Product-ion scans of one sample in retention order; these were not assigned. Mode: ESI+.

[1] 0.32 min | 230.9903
230.988 100
229.085 43
216.268 24
209.056 24
188.085 30
156.089 24
132.058 29
131.971 34
127.032 34
113.966 33

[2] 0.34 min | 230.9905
230.992 100
229.151 52
188.042 51
186.104 62
176.042 54
175.041 27
159.045 45
157.989 41
131.975 31
116.067 40

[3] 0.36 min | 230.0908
230.088 88
214.061 22
213.054 44
211.081 14
201.059 12
187.079 25
187.041 46
175.040 100
159.046 16
155.088 13

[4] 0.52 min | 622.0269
622.030 100
539.325 4
415.966 7
391.989 5
353.953 4
333.953 5
271.934 4
247.929 4
245.937 11
227.943 4

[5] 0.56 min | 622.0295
622.028 100
558.017 6
540.003 14
393.971 9
331.954 6
311.951 8
309.953 5
265.941 5
254.924 7
246.920 5

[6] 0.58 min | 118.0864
118.402 5
118.271 7
118.087 100
117.056 9
116.951 10

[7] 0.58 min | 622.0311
622.027 100
558.012 5
540.003 13
393.979 7
391.973 5
291.938 5
289.092 11
288.933 5
285.950 6
269.940 5

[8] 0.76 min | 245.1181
245.121 100
230.096 8
229.095 38
211.048 8
189.052 19
187.043 10
152.074 8
143.084 10
131.050 20
112.047 8

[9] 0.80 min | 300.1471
300.150 14
235.246 11
188.009 14
143.998 13
139.032 18
139.013 10
138.102 12
120.080 100
119.071 15
102.043 11

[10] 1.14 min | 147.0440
147.045 100
130.006 2
128.051 1
120.052 3
119.047 15
84.080 2

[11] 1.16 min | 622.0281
622.026 100
539.994 11
391.971 5
331.948 7
294.081 5
289.951 5
285.961 5
267.942 5
246.921 8
204.974 6

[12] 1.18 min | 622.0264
622.028 100
569.113 6
542.027 3
540.010 10
528.068 3
413.980 4
393.966 7
332.959 4
331.960 6
276.948 3

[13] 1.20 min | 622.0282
622.031 100
392.082 6
380.076 6
365.141 11
351.972 9
309.953 5
290.931 8
289.945 6
269.937 5
155.032 5

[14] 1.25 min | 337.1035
337.106 100
326.363 5
321.060 6
316.074 4
314.947 4
253.994 5
226.060 4
150.059 4
147.047 20
123.041 4

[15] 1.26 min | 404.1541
404.150 100
287.111 15
231.209 6
224.033 7
207.061 6
205.052 6
199.971 7
151.005 8
147.044 10
137.052 7

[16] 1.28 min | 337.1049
337.104 100
322.096 8
296.056 9
230.912 7
205.099 13
175.100 7
157.011 8
147.044 30
146.057 8
131.989 11

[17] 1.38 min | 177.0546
165.214 77
158.974 61
146.962 56
145.029 100
141.098 33
119.090 53

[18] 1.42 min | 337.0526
337.054 100
277.890 6
266.051 8
259.980 7
178.093 5
174.088 5
155.065 5
148.052 12
147.045 77
124.070 5

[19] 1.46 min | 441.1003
441.095 100
422.160 12
397.113 21
314.364 11
270.102 11
227.124 13
193.042 11
192.035 14
149.060 10
112.004 11

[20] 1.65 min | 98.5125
96.009 31
87.005 100
74.970 51

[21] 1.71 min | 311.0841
297.073 7
288.068 13
280.067 5
279.063 100
237.033 6
206.085 5
205.059 5
193.044 7
105.032 12
85.030 10

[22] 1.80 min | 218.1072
214.063 8
200.084 14
195.047 14
175.095 7
175.041 10
174.090 10
172.096 100
172.057 8
171.987 8
131.083 7

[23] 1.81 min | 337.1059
337.105 69
176.072 9
148.046 6
147.045 100
131.049 4
119.050 4

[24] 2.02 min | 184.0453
179.942 11
177.983 10
159.971 100
142.961 16
141.956 43
131.969 21
116.972 8
113.965 22
97.964 9
97.014 11

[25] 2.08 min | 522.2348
522.234 100
227.166 57
223.096 66
209.154 90
207.068 22
191.142 23
163.148 28
138.092 27
121.065 43
121.029 29

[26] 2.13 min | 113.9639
113.964 100
90.948 17

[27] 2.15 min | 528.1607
366.104 4
247.096 5
246.085 5
245.080 19
223.082 16
222.076 100
207.054 18
203.070 12
187.035 4
175.040 4

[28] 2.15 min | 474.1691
474.169 76
431.183 26
430.179 100
209.078 9
203.071 28
187.104 11
186.105 33
185.098 97
177.056 14
127.032 25

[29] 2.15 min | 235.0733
235.070 15
230.098 32
204.045 13
203.069 100
186.107 24
175.039 29
172.956 12
171.048 33
161.011 10
111.044 17

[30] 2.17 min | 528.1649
245.081 17
223.080 6
222.077 100
207.052 13
203.068 7
187.041 4
145.047 3

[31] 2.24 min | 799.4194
799.417 100
782.380 3
652.225 3
492.156 4
458.207 3
381.109 3
254.160 6
237.138 7
195.076 4
127.036 4

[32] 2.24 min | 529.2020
529.203 100
527.240 18
511.206 14
455.073 13
415.172 20
385.092 13
350.108 13
207.050 16
192.065 24
145.100 15

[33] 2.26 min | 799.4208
799.422 100
782.402 7
533.620 8
364.060 7
243.170 6
239.124 7
237.138 7
207.062 7
145.047 7
137.070 7

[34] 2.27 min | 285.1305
285.131 100
283.275 5
274.855 8
272.093 5
258.989 5
229.090 5
215.052 9
204.035 5
137.065 6
85.027 5

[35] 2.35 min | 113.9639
113.964 100
108.956 11
100.944 14
90.950 12
89.942 8

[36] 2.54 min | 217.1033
217.102 12
182.054 3
158.072 3
135.065 13
134.060 87
122.068 8
121.065 100
116.052 5
104.061 3
103.036 3

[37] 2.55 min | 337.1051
337.106 100
335.188 17
333.102 5
305.092 5
283.101 5
264.096 6
255.929 9
226.056 5
183.127 6
146.113 5

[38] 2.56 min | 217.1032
152.072 4
135.061 8
134.060 100
121.064 95
121.039 4
117.051 4
116.053 4
105.044 5
94.073 5
93.067 3

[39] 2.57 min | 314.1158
248.097 10
244.088 10
237.080 15
220.096 9
180.096 9
166.983 12
163.962 10
149.060 100
113.964 15
105.073 17

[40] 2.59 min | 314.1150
294.097 19
282.098 19
251.098 16
229.126 15
197.129 15
177.054 23
151.055 19
151.036 14
149.062 100
133.107 15

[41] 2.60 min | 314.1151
299.178 12
273.073 13
265.095 12
245.088 13
224.087 16
222.065 10
183.079 11
149.061 100
129.066 10
113.965 14

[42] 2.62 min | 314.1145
304.103 17
298.073 16
272.112 12
229.082 12
211.083 13
175.954 12
150.062 25
149.060 100
137.029 11
105.035 41

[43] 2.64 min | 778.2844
778.284 100
649.244 16
587.237 7
413.183 6
375.181 7
231.045 5
179.050 8
174.021 7
145.061 19
134.027 5

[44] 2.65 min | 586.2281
586.229 100
381.176 15
380.172 76
228.103 3
218.118 28
207.064 26
207.027 3
200.109 4
175.038 14
174.092 10

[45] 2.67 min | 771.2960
771.296 100
531.193 16
530.188 57
512.176 18
495.166 10
224.104 59
207.055 11
138.071 12
105.046 12
105.022 12

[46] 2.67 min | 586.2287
586.233 79
381.175 31
380.173 100
342.100 31
274.075 25
273.075 35
261.075 41
218.119 29
207.063 56
175.039 27

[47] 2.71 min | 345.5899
340.077 18
321.052 13
279.041 15
237.035 32
224.095 19
219.014 17
200.045 12
106.037 15
105.034 100
88.074 13

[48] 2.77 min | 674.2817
674.279 100
375.140 14
371.085 21
337.103 16
250.119 14
247.101 15
231.098 19
224.085 16
213.090 63
138.092 15

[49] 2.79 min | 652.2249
628.016 6
493.167 6
492.653 7
385.124 7
337.103 17
243.104 8
242.118 51
225.116 7
224.108 100
105.036 13

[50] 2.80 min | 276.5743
265.066 32
263.044 16
256.060 23
231.053 20
222.048 26
207.067 100
203.070 18
203.021 42
175.039 36
98.977 19

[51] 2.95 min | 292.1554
281.084 20
280.092 100
252.088 23
252.043 20
251.066 23
248.103 17
230.088 23
229.089 22
186.053 19
177.049 17

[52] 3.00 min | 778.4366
778.435 100
750.445 4
582.348 2
480.234 3
401.120 3
334.198 2
309.196 3
306.187 5
213.085 2
207.069 4

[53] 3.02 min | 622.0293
622.027 100
593.185 6
540.010 5
457.254 13
439.241 7
379.153 6
375.081 6
224.109 6
207.066 12
169.104 7

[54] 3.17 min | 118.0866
118.124 11
118.086 100
117.071 11

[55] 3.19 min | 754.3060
754.310 76
592.251 24
381.169 31
380.172 100
336.146 13
218.120 27
213.093 37
195.080 21
185.094 8
157.066 8

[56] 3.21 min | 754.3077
754.306 100
593.263 14
531.208 27
380.172 66
218.116 43
213.094 45
208.067 15
207.104 21
207.068 25
165.090 15

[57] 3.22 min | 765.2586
719.231 19
702.223 23
701.215 100
589.191 11
537.181 23
501.216 17
493.160 12
483.205 16
457.227 15
439.218 16

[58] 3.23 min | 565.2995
445.265 29
427.247 28
409.249 14
369.113 13
349.127 13
337.124 15
337.098 19
221.092 15
207.066 100
175.041 19

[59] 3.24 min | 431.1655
295.068 4
210.090 3
190.052 4
184.116 12
183.113 100
168.089 13
153.065 8

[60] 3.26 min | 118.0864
118.086 100
114.451 11

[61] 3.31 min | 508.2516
508.253 100
506.242 15
505.240 55
487.236 16
452.210 15
413.204 24
385.195 20
289.050 15
161.059 33
159.088 15

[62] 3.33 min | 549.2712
549.268 35
526.989 52
490.254 61
489.250 79
472.245 54
471.240 100
453.230 48
425.233 91
407.217 36
389.216 29

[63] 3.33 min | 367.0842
365.140 25
365.111 11
349.173 11
285.118 16
258.090 9
245.083 12
238.105 9
204.082 15
203.072 100
175.042 16

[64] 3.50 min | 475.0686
475.070 100
473.212 9
413.192 17
285.075 14
267.070 25
231.098 8
229.087 8
203.071 43
187.037 10
175.038 23

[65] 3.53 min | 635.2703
575.256 66
472.228 40
471.237 100
453.227 83
435.221 32
425.233 48
407.222 57
337.106 51
197.135 45
119.086 37

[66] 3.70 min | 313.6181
303.105 26
294.076 38
280.061 22
256.066 22
238.106 22
229.101 23
170.030 19
150.067 32
149.060 100
130.048 30

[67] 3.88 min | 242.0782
215.037 37
203.069 58
189.053 100
187.034 81
175.044 55
168.080 42
155.084 38
155.049 50
145.063 36
131.047 36

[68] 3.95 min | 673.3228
673.323 35
569.313 27
533.238 100
466.298 37
465.293 52
326.220 26
325.217 60
252.182 26
211.150 35
169.098 24

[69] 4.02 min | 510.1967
283.099 12
281.078 25
263.146 17
262.144 100
251.073 10
244.132 48
189.072 16
188.069 36
176.077 12
160.076 22

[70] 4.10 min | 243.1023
243.105 93
230.060 60
229.930 47
229.051 100
227.095 41
227.069 66
203.070 51
189.055 70
159.045 39
131.053 39

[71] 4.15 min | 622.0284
622.029 100
620.314 16
619.306 39
540.011 13
515.296 7
455.992 9
394.974 7
331.958 11
287.946 14
203.073 7

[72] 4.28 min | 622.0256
622.029 100
619.335 6
601.209 6
558.031 6
477.988 10
379.238 8
245.933 6
229.087 7
228.830 6
207.061 7

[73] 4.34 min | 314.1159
291.104 14
277.220 11
250.032 11
229.085 14
228.072 12
206.040 11
192.089 11
163.069 12
149.059 100
134.016 10

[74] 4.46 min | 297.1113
297.109 100
283.095 6
261.219 6
260.098 5
233.111 5
228.921 8
228.077 7
226.122 6
203.085 5
124.081 6

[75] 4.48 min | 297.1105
297.108 100
295.190 5
283.094 5
281.242 5
268.096 5
236.048 8
211.017 4
184.060 6
175.038 6
167.175 5

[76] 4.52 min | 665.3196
375.146 7
364.150 50
337.115 10
324.160 24
245.106 7
244.102 24
243.097 100
243.057 10
209.078 7
161.127 8

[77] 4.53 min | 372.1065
343.085 21
330.099 100
330.031 15
328.155 17
327.159 16
288.088 21
287.076 27
285.113 10
229.081 13
203.035 11

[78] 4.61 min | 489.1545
473.217 14
425.192 5
425.099 4
413.190 7
246.086 20
245.080 100
242.085 4
229.087 8
199.116 5
197.093 4

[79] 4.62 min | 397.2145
303.135 100
265.152 26
247.244 17
247.130 17
225.128 19
217.113 18
197.094 20
185.095 17
174.102 20
171.079 40

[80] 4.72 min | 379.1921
379.190 17
161.007 6
160.008 4
159.009 100
95.010 11

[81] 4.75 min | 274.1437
274.141 100
256.126 17
226.083 14
206.079 22
202.086 34
201.051 15
191.059 19
175.040 10
172.077 40
144.080 13

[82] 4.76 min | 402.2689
383.135 9
291.100 12
291.067 9
282.954 9
221.195 12
211.140 10
209.043 8
137.028 100
134.106 9
109.105 9

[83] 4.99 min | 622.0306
622.030 100
540.008 6
485.980 4
364.077 6
349.141 10
346.057 8
313.101 6
287.945 6
243.941 4
222.948 4

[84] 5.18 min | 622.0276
622.028 100
577.285 7
558.023 14
551.191 7
544.186 8
540.003 8
490.152 7
313.143 13
171.839 9
137.026 20

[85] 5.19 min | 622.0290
622.029 100
619.238 10
540.024 8
444.915 8
391.972 8
313.141 12
288.085 8
246.927 11
243.944 8
207.988 9

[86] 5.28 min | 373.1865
373.182 100
349.040 5
345.051 6
245.141 12
243.097 7
187.096 56
185.074 6
169.086 12
141.090 6
111.043 15

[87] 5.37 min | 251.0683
251.148 1
251.068 100

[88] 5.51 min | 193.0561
184.056 82
180.040 19
179.045 48
178.027 84
170.040 87
169.218 26
161.036 100
147.041 34
122.039 43
115.006 22

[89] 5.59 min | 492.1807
489.228 4
489.167 4
305.121 3
282.112 11
269.079 5
265.100 12
264.100 100
256.097 4
251.068 15

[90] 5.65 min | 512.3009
512.297 100
405.240 10
321.083 8
299.096 9
281.082 13
261.161 8
252.067 10
249.088 7
246.263 7
205.101 12

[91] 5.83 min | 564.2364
324.155 8
307.151 11
306.147 100
299.090 9
284.167 8
281.078 33
266.155 12
259.097 17
196.112 28
181.089 17

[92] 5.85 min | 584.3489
306.146 84
285.168 21
284.164 100
267.157 9
266.154 65
238.160 12
197.116 14
196.112 88
182.094 8
181.089 45

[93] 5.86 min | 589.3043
324.155 10
308.155 6
307.150 24
306.147 100

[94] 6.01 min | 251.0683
244.931 56
233.153 87
231.019 53
227.048 56
203.911 44
196.056 44
180.058 100
161.005 69

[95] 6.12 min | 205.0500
205.049 100
191.055 2
190.033 2
177.053 20
176.097 2
175.036 2
149.057 6
134.037 6
121.063 1
120.082 3

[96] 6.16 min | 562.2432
305.165 6
304.191 9
304.137 16
303.191 55
260.101 17
259.097 100
259.040 6
243.173 19
163.151 7
81.032 13

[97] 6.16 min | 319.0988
317.120 39
305.086 64
299.096 42
296.081 47
288.073 20
287.079 31
281.075 100
260.100 24
259.096 64
205.048 23

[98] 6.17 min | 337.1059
337.105 100
335.089 11
317.065 4
310.079 7
295.783 5
278.738 4
272.899 4
268.744 4
137.064 5
129.069 5

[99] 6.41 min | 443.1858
443.186 7
245.077 5
203.070 28
200.117 14
199.112 100
187.041 5
184.089 7
171.080 5
157.065 12
131.049 5

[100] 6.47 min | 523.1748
307.125 8
300.089 11
299.087 43
283.097 16
282.083 13
281.079 100
275.074 9
272.056 10
265.086 58
211.076 9

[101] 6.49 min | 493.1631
480.169 18
371.059 17
283.102 26
270.095 17
269.078 26
266.089 24
265.085 100
256.103 14
251.067 94
184.074 34

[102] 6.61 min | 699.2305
686.178 6
446.121 6
377.122 14
376.116 100
354.129 10
348.109 5
347.106 12
346.105 77
325.122 12
324.120 25

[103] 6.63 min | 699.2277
671.116 29
624.188 16
458.239 17
376.118 100
348.038 18
346.109 50
325.125 19
324.127 79
245.113 19
213.061 15

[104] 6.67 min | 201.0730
201.074 51
192.059 13
187.064 51
184.088 9
178.058 100
173.096 16
169.046 10
159.032 21
155.055 10
149.042 14

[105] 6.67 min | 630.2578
509.203 17
508.706 39
508.197 64
406.663 13
404.658 11
404.157 15
395.654 55
395.152 100
291.105 67
282.103 30

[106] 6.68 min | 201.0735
201.077 66
195.050 35
194.989 27
192.068 24
187.069 100
178.834 25
178.060 95
160.052 34
135.035 26
88.078 24

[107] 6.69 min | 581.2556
581.258 100
579.255 11
561.271 3
436.202 2
396.170 2
395.169 6
355.139 3
337.103 10
209.078 2
187.096 4

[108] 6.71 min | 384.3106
384.309 48
381.136 17
368.219 13
352.206 12
288.294 15
242.067 12
237.176 14
229.042 14
162.139 12
161.132 100

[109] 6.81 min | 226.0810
214.062 97
213.058 56
211.081 100
187.071 35
187.041 68
185.061 32
183.085 38
175.036 87
159.039 36
142.975 33

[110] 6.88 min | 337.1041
337.105 100
335.128 20
335.098 9
332.217 6
255.167 6
251.070 8
177.044 8
172.995 7
159.032 6
79.054 9

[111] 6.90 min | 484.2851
484.285 19
470.159 9
466.273 18
273.064 9
272.056 100
268.169 9
245.063 7
244.061 69
201.043 6
200.106 7

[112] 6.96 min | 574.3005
574.298 27
571.259 41
557.274 100
557.226 28
411.225 25
397.160 29
395.188 40
353.180 29
349.151 26
289.029 26

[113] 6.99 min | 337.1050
337.104 100
335.218 7
335.121 12
296.957 5
291.995 4
260.106 4
246.077 4
223.071 9
195.067 5
153.955 5

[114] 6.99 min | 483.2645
272.053 10
268.172 19
254.080 5
251.058 6
244.062 5
212.107 4
201.109 14
200.107 100
196.114 9
183.106 5

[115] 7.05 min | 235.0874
235.086 27
226.084 20
215.065 15
212.071 13
212.044 13
203.065 39
201.078 12
194.055 25
184.038 52
175.033 100

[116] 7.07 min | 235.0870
235.089 30
229.094 12
226.088 15
221.054 16
212.075 27
203.066 31
203.051 23
194.062 38
184.038 39
175.039 100

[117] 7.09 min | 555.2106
555.216 100
338.101 10
310.102 14
298.071 14
274.071 64
273.058 22
272.056 85
266.159 13
257.086 11
244.064 23

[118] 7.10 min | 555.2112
555.210 61
538.205 15
354.095 19
338.103 36
310.106 12
274.071 45
273.058 25
272.054 100
266.154 18
244.060 37

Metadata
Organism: Citrus sinensis
Mass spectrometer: maXis 4G
Preparation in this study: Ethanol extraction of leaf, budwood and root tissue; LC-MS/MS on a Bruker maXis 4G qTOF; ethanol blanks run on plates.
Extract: ethanol
Genotype: rootstock Swingle
Material: Roots
Setting: orchard grove
Disease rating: 2.5
Strain: Valencia scion
Study: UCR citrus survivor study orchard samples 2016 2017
